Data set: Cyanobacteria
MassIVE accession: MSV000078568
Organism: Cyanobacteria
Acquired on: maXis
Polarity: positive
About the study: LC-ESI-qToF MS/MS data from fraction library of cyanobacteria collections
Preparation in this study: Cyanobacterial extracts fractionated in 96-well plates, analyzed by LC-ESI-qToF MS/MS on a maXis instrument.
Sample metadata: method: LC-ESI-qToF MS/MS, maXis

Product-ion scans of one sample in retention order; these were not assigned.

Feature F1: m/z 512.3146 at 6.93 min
115.101; 23
125.108; 24
137.095; 24
137.140; 23
165.093; 22
167.106; 44
168.091; 22
185.007; 23
194.079; 50
210.065; 24
224.118; 26
231.072; 24
252.231; 71
254.242; 23
277.119; 22
284.267; 31
288.177; 28
298.116; 22
311.127; 24
323.188; 34
328.205; 39
359.220; 24
365.684; 24
433.290; 78
451.273; 25
452.315; 100
453.299; 48
453.326; 29
454.320; 27
458.292; 48
459.288; 33
498.279; 24
509.254; 29
509.331; 36
510.274; 40
510.589; 31

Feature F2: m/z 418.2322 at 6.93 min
91.051; 84
127.148; 97
134.094; 77
136.118; 68
149.023; 81
163.143; 70
173.134; 81
174.101; 81
213.163; 88
216.187; 90
217.163; 100
223.127; 84
245.085; 93
256.236; 90
257.103; 91
273.191; 70
277.287; 79
279.131; 74
285.249; 63
305.181; 65
307.072; 74
324.205; 70
332.938; 77
336.288; 65
343.222; 70
347.244; 65
349.175; 65
372.125; 65
379.168; 68
385.236; 65
395.160; 84
398.272; 67
409.241; 70
415.249; 74
416.256; 100
416.284; 63

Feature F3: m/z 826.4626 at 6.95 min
181.103; 24
199.093; 24
232.104; 23
247.130; 22
288.174; 23
311.208; 25
401.260; 22
415.225; 25
418.252; 24
430.240; 63
441.234; 23
448.236; 34
499.293; 24
587.355; 24
598.352; 62
599.344; 33
601.338; 22
623.108; 28
660.428; 24
688.376; 29
704.385; 25
707.324; 22
707.431; 100
708.441; 40
725.437; 31
725.525; 31
730.451; 26
764.496; 67
765.495; 64
766.495; 41
796.466; 22
806.520; 27
808.482; 38
809.494; 25
811.192; 22
824.081; 23

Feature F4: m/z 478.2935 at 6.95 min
100.077; 61
109.064; 75
111.078; 36
121.107; 29
137.100; 28
147.113; 29
148.113; 35
149.090; 38
149.107; 35
155.068; 32
164.155; 28
166.120; 29
177.113; 28
177.159; 32
188.065; 30
199.096; 31
203.143; 29
220.163; 46
221.174; 31
223.163; 30
305.246; 35
311.170; 28
338.166; 29
373.235; 29
377.195; 59
390.195; 38
403.152; 35
406.255; 41
407.250; 28
421.159; 28
434.113; 28
436.702; 33
442.330; 35
443.390; 37
460.302; 100
476.277; 45

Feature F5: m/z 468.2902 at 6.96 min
94.070; 9
119.048; 9
129.045; 8
135.120; 9
191.178; 10
201.162; 9
214.129; 9
216.099; 24
244.124; 27
247.162; 9
253.139; 9
256.223; 13
258.145; 18
315.169; 9
315.206; 10
318.170; 11
320.158; 9
321.234; 10
322.191; 9
339.214; 13
350.216; 10
351.205; 15
355.238; 9
365.212; 9
385.179; 9
386.186; 100
387.187; 12
387.246; 34
388.181; 30
388.251; 12
389.184; 19
413.224; 9
432.132; 18
440.323; 17
466.530; 11
466.686; 10

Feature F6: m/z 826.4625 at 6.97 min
152.115; 16
271.172; 14
390.270; 13
430.242; 22
439.311; 20
448.245; 16
466.106; 16
467.252; 15
531.328; 17
585.325; 23
598.348; 28
599.351; 42
647.357; 18
688.388; 16
689.402; 21
704.380; 21
705.387; 14
707.434; 62
708.434; 24
708.445; 19
714.412; 22
725.445; 70
726.450; 15
730.417; 15
764.492; 100
765.501; 32
766.496; 19
782.461; 27
784.536; 17
790.467; 13
805.512; 25
806.519; 36
808.482; 55
809.485; 52
809.537; 15
810.484; 21

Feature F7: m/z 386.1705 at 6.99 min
133.098; 59
135.078; 43
147.110; 49
155.105; 42
164.064; 49
221.131; 51
227.127; 54
228.114; 69
231.078; 65
232.114; 55
235.208; 46
241.101; 47
265.162; 58
271.126; 45
280.199; 43
281.026; 52
304.230; 47
309.088; 70
315.160; 46
316.168; 60
319.044; 65
321.241; 84
322.237; 52
322.269; 42
332.224; 83
343.107; 52
345.237; 46
350.173; 52
357.239; 41
365.191; 35
367.319; 39
369.144; 55
371.174; 43
383.214; 42
384.282; 100

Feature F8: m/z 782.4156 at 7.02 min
123.077; 63
129.045; 88
136.102; 70
184.069; 67
217.090; 93
255.090; 88
261.114; 76
286.174; 63
293.141; 88
309.172; 73
321.240; 100
341.211; 76
350.266; 63
358.243; 63
363.849; 69
368.201; 73
374.236; 73
374.687; 66
382.163; 75
383.226; 63
389.266; 100
391.289; 81
409.278; 69
462.248; 69
471.074; 72
483.255; 69
492.340; 76
539.326; 64
594.366; 66
684.415; 63
695.271; 66
710.430; 63
712.070; 78
716.271; 76
741.464; 66
754.516; 81

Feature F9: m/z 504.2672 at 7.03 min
109.100; 18
151.077; 20
197.082; 21
226.949; 16
231.021; 18
245.173; 17
247.121; 17
250.981; 15
280.176; 16
288.184; 18
290.151; 17
312.196; 16
315.213; 18
337.200; 36
349.191; 20
350.173; 40
355.221; 29
363.257; 16
375.207; 16
389.198; 15
392.263; 15
419.683; 20
426.223; 15
437.148; 18
448.177; 16
452.233; 18
455.062; 17
486.276; 100
487.223; 16
487.282; 53
488.271; 37
489.271; 28
492.765; 22
501.368; 18
502.260; 21
502.376; 16

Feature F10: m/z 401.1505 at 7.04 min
121.105; 10
131.088; 10
134.102; 11
135.083; 8
145.102; 8
147.118; 8
148.037; 8
148.117; 11
150.886; 8
160.987; 10
163.049; 8
167.112; 8
191.179; 8
197.133; 9
201.115; 8
209.115; 8
209.147; 8
230.096; 9
233.128; 11
235.245; 8
244.034; 8
245.129; 9
257.103; 16
258.202; 8
259.708; 11
261.146; 10
295.193; 8
301.159; 20
306.289; 8
311.296; 8
321.239; 100
322.241; 21
323.267; 8
338.207; 8
356.225; 8
399.271; 12

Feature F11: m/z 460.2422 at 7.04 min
169.998; 62
173.097; 71
175.106; 71
176.111; 63
185.135; 66
214.115; 77
218.155; 89
220.112; 66
235.132; 62
238.138; 74
255.180; 88
260.163; 71
261.211; 63
271.195; 69
272.235; 65
287.209; 68
289.175; 80
315.168; 65
321.257; 75
322.259; 63
326.140; 66
331.224; 72
337.208; 100
343.207; 65
347.252; 71
365.209; 78
367.041; 85
371.075; 77
382.326; 92
383.210; 66
389.724; 88
392.290; 66
400.775; 75
404.237; 80
449.230; 83
458.380; 82

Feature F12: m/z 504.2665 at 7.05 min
72.981; 10
123.113; 11
185.132; 11
193.126; 10
235.130; 11
252.156; 11
257.040; 11
265.179; 11
275.198; 13
277.214; 11
293.179; 10
311.135; 11
319.279; 12
321.237; 15
328.123; 11
337.202; 12
341.187; 11
348.174; 21
360.142; 10
367.247; 11
368.958; 10
421.086; 10
423.856; 11
438.205; 10
439.301; 10
441.063; 14
450.299; 15
466.336; 11
486.278; 100
487.276; 49
488.273; 37
489.271; 17
501.716; 11
501.805; 14
502.276; 11
502.761; 14

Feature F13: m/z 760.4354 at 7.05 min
132.111; 6
134.099; 9
137.093; 8
138.102; 6
210.152; 6
211.204; 5
234.147; 12
237.152; 6
244.062; 5
244.134; 100
245.136; 12
262.144; 9
267.205; 5
285.215; 15
293.142; 6
317.216; 6
318.164; 10
322.238; 6
346.218; 6
383.191; 5
385.239; 6
386.177; 7
405.210; 9
415.258; 5
424.230; 7
446.308; 8
461.239; 7
475.156; 5
482.289; 6
494.279; 6
517.332; 20
518.342; 14
519.369; 5
689.475; 7
717.380; 6
758.562; 6

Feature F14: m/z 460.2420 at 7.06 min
105.072; 97
121.103; 95
137.131; 60
151.076; 86
159.079; 78
173.145; 69
177.055; 72
190.121; 79
191.149; 85
194.155; 79
201.846; 100
213.132; 64
218.155; 64
227.093; 83
231.027; 62
285.098; 71
315.224; 86
323.264; 81
338.042; 74
365.194; 67
377.269; 67
388.245; 67
390.255; 79
397.356; 81
399.119; 71
400.321; 69
401.193; 90
403.209; 88
409.266; 76
410.317; 83
423.323; 64
436.998; 78
439.364; 78
457.204; 66
457.272; 62
457.306; 67

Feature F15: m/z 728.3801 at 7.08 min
123.075; 30
131.047; 28
137.096; 29
142.933; 33
149.019; 29
158.967; 30
161.131; 32
180.111; 34
182.082; 28
188.082; 29
226.152; 37
234.110; 30
259.098; 29
269.105; 30
288.928; 28
313.230; 29
317.152; 32
321.234; 29
366.099; 34
404.230; 43
409.199; 41
410.221; 33
441.230; 53
442.260; 53
551.168; 29
555.305; 41
556.335; 28
584.249; 29
642.260; 37
673.426; 34
688.460; 35
693.399; 32
696.380; 69
697.383; 100
701.429; 32
721.431; 32

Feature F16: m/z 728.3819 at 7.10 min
113.062; 25
146.103; 25
180.104; 26
183.106; 26
196.099; 33
201.168; 32
234.107; 27
265.146; 26
288.914; 26
306.134; 26
317.897; 32
319.175; 28
377.248; 38
389.262; 41
403.288; 27
404.231; 29
408.460; 28
409.214; 100
410.223; 26
429.255; 30
431.228; 26
441.240; 65
467.262; 27
480.798; 29
531.218; 33
564.086; 30
685.184; 26
694.027; 28
696.378; 83
697.392; 58
698.391; 26
715.434; 28
725.299; 31
726.367; 39
726.461; 34
726.876; 26

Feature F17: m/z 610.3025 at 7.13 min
100.111; 52
131.049; 53
139.170; 40
145.109; 38
148.058; 34
171.071; 34
174.083; 32
205.100; 38
205.131; 36
224.165; 96
226.081; 53
227.090; 72
230.154; 57
232.099; 44
252.089; 38
258.153; 86
259.150; 58
273.178; 34
277.106; 35
295.682; 42
306.169; 34
309.155; 46
309.189; 33
311.254; 72
315.184; 36
319.122; 52
319.221; 51
321.238; 87
339.254; 34
363.237; 80
364.239; 84
394.109; 37
395.710; 39
407.233; 100
420.155; 33
485.133; 36

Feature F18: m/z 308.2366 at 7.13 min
86.943; 38
93.073; 49
113.970; 42
117.069; 41
131.000; 63
133.025; 47
150.107; 59
155.038; 48
161.953; 41
164.110; 55
164.153; 38
175.148; 52
179.142; 48
182.122; 45
201.137; 59
222.121; 46
226.946; 41
237.171; 41
243.198; 38
247.240; 44
253.182; 58
254.182; 50
260.216; 40
271.190; 91
287.023; 42
287.158; 44
289.205; 55
289.270; 100
293.959; 49
297.213; 38
299.744; 46
305.244; 39
306.158; 42
306.254; 38
306.679; 41

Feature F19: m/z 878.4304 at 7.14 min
163.112; 33
221.140; 34
226.943; 31
253.098; 43
301.182; 32
312.252; 32
373.201; 41
385.208; 100
389.158; 46
390.211; 36
403.244; 35
419.276; 36
424.695; 34
430.253; 45
433.248; 34
435.230; 34
459.231; 31
490.315; 39
494.287; 34
512.310; 46
513.241; 35
513.304; 34
526.157; 34
529.335; 33
573.318; 34
575.282; 34
586.135; 33
587.403; 37
631.265; 32
660.375; 32
713.354; 35
747.409; 39
752.527; 36
756.363; 82
757.351; 54
874.524; 35

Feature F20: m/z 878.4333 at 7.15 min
138.050; 37
191.074; 30
256.143; 31
259.159; 31
268.107; 36
271.192; 32
293.138; 36
341.213; 31
385.216; 100
385.903; 31
386.217; 50
390.176; 38
406.155; 33
421.270; 35
431.238; 50
450.310; 31
467.542; 31
470.258; 31
494.298; 44
495.281; 35
506.183; 31
512.307; 66
536.157; 40
547.190; 31
587.226; 32
602.491; 39
610.377; 39
631.309; 56
740.352; 33
751.357; 44
756.364; 84
757.349; 63
757.411; 39
794.513; 31
825.100; 32
862.408; 31

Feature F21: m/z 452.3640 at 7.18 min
117.063; 8
132.003; 7
132.088; 6
137.093; 8
139.074; 8
152.046; 9
164.112; 23
173.123; 27
173.157; 7
175.077; 7
182.127; 14
221.146; 6
223.050; 8
253.193; 7
271.191; 18
283.165; 6
308.248; 100
308.749; 64
309.248; 19
310.749; 11
314.200; 9
327.222; 20
328.768; 7
336.127; 6
339.182; 7
345.235; 9
361.260; 6
364.167; 8
372.296; 16
373.237; 9
387.254; 14
413.267; 7
430.283; 8
437.859; 6
449.268; 7
450.736; 7

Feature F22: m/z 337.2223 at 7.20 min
107.085; 6
111.076; 7
121.102; 6
125.099; 6
162.102; 7
166.089; 7
194.127; 8
210.120; 7
213.152; 8
220.209; 8
229.119; 9
233.124; 6
235.133; 7
248.201; 11
249.144; 30
263.162; 32
268.971; 7
269.171; 13
275.199; 10
276.242; 6
277.177; 15
278.117; 8
291.161; 7
293.211; 100
294.219; 28
305.247; 11
308.244; 19
308.737; 7
309.168; 6
316.238; 8
319.226; 15
319.300; 12
320.262; 6
321.241; 11
335.170; 9
335.251; 12

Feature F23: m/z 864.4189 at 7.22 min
148.077; 33
223.127; 35
292.140; 31
339.206; 38
341.214; 31
355.184; 39
379.257; 38
385.205; 100
408.947; 32
425.224; 31
430.249; 82
430.337; 38
432.250; 67
460.257; 51
475.910; 31
482.282; 32
498.298; 52
499.289; 50
520.239; 34
575.091; 31
575.130; 35
575.172; 31
587.249; 31
609.422; 31
617.290; 65
673.425; 32
690.294; 33
712.796; 32
713.933; 40
743.347; 57
746.350; 32
749.407; 37
789.063; 33
820.418; 34
860.550; 35
860.613; 35

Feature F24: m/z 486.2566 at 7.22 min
133.089; 52
142.031; 66
151.000; 58
159.121; 53
165.134; 52
173.073; 68
183.988; 60
191.170; 53
209.097; 58
241.169; 64
242.205; 68
252.187; 57
267.185; 58
289.212; 64
299.902; 56
319.229; 62
320.136; 62
328.216; 68
343.232; 55
358.202; 58
363.183; 71
367.219; 57
373.231; 55
383.151; 56
385.773; 73
386.258; 68
389.201; 68
401.172; 55
403.235; 100
427.809; 57
442.191; 66
443.192; 55
443.353; 79
460.041; 55
467.215; 70
483.197; 70

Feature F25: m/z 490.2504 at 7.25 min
100.129; 16
157.963; 13
174.030; 13
196.105; 14
213.175; 19
225.037; 13
226.953; 14
245.166; 13
275.122; 14
281.126; 14
321.230; 15
330.966; 14
338.682; 16
340.171; 13
345.233; 15
363.254; 13
367.277; 13
394.279; 14
395.260; 22
399.138; 14
404.116; 14
408.750; 17
409.293; 26
413.273; 14
424.765; 13
430.252; 27
431.247; 30
432.249; 17
447.266; 17
452.026; 13
473.672; 17
475.255; 14
487.279; 41
487.358; 14
488.271; 100
488.331; 30

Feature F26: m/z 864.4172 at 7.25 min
135.004; 48
237.153; 44
265.172; 37
277.136; 50
305.143; 42
342.126; 43
350.198; 47
375.183; 56
378.150; 51
385.207; 81
387.225; 55
403.248; 39
409.233; 37
413.285; 39
421.142; 38
428.423; 40
430.229; 37
447.720; 55
459.184; 38
460.265; 41
466.162; 40
478.210; 38
487.186; 53
488.276; 41
493.143; 46
498.295; 63
581.260; 46
623.907; 47
673.301; 51
742.341; 100
747.452; 39
794.416; 50
809.438; 38
821.644; 44
822.134; 38
854.343; 48

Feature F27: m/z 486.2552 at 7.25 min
149.079; 44
151.069; 42
192.096; 43
201.004; 72
214.916; 38
215.091; 44
225.129; 51
230.126; 38
237.125; 38
246.089; 43
261.144; 45
270.798; 44
325.809; 45
326.056; 43
337.230; 46
349.324; 42
367.231; 43
373.793; 39
385.239; 47
386.328; 47
392.865; 66
394.266; 100
403.241; 89
404.248; 42
405.257; 50
419.184; 41
420.812; 41
430.248; 40
435.218; 41
449.799; 40
455.880; 59
456.276; 44
461.379; 52
469.804; 40
483.271; 64
484.278; 44

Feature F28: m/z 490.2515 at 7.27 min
137.096; 17
150.089; 17
159.118; 21
167.104; 21
174.083; 20
191.953; 20
201.162; 19
220.206; 17
240.132; 24
243.172; 25
244.167; 16
255.093; 17
256.035; 18
291.206; 22
294.209; 16
299.145; 18
301.127; 16
301.203; 16
309.126; 24
328.235; 16
347.186; 18
367.224; 20
377.272; 17
383.280; 18
394.267; 28
413.262; 32
425.180; 25
430.245; 100
431.247; 23
432.255; 25
447.249; 19
452.331; 20
454.286; 16
488.270; 37
488.321; 27
488.360; 16

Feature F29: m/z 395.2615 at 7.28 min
123.115; 45
125.090; 41
126.971; 40
138.048; 42
144.023; 47
154.122; 36
179.177; 54
195.009; 41
209.086; 42
209.155; 37
211.050; 37
215.179; 58
227.180; 43
233.191; 28
249.143; 38
267.110; 37
279.233; 77
287.016; 52
300.203; 42
313.131; 37
319.219; 89
325.181; 34
328.148; 43
331.140; 54
337.227; 37
340.689; 43
346.229; 44
349.237; 44
351.175; 42
351.238; 42
353.286; 37
354.060; 34
367.346; 37
392.280; 43
393.212; 100
393.291; 34

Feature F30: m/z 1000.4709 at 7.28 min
239.149; 34
277.766; 38
301.183; 31
338.877; 33
360.950; 28
375.203; 27
396.184; 56
405.057; 29
407.978; 28
468.201; 51
481.235; 28
512.236; 28
559.318; 28
563.062; 28
577.299; 76
593.342; 32
633.314; 31
646.170; 27
682.317; 29
685.378; 28
685.423; 58
689.798; 33
692.361; 100
693.383; 32
704.331; 28
759.296; 30
764.740; 31
774.472; 30
786.400; 28
883.529; 33
885.465; 61
888.550; 35
920.510; 36
971.590; 33
978.521; 38
981.649; 37
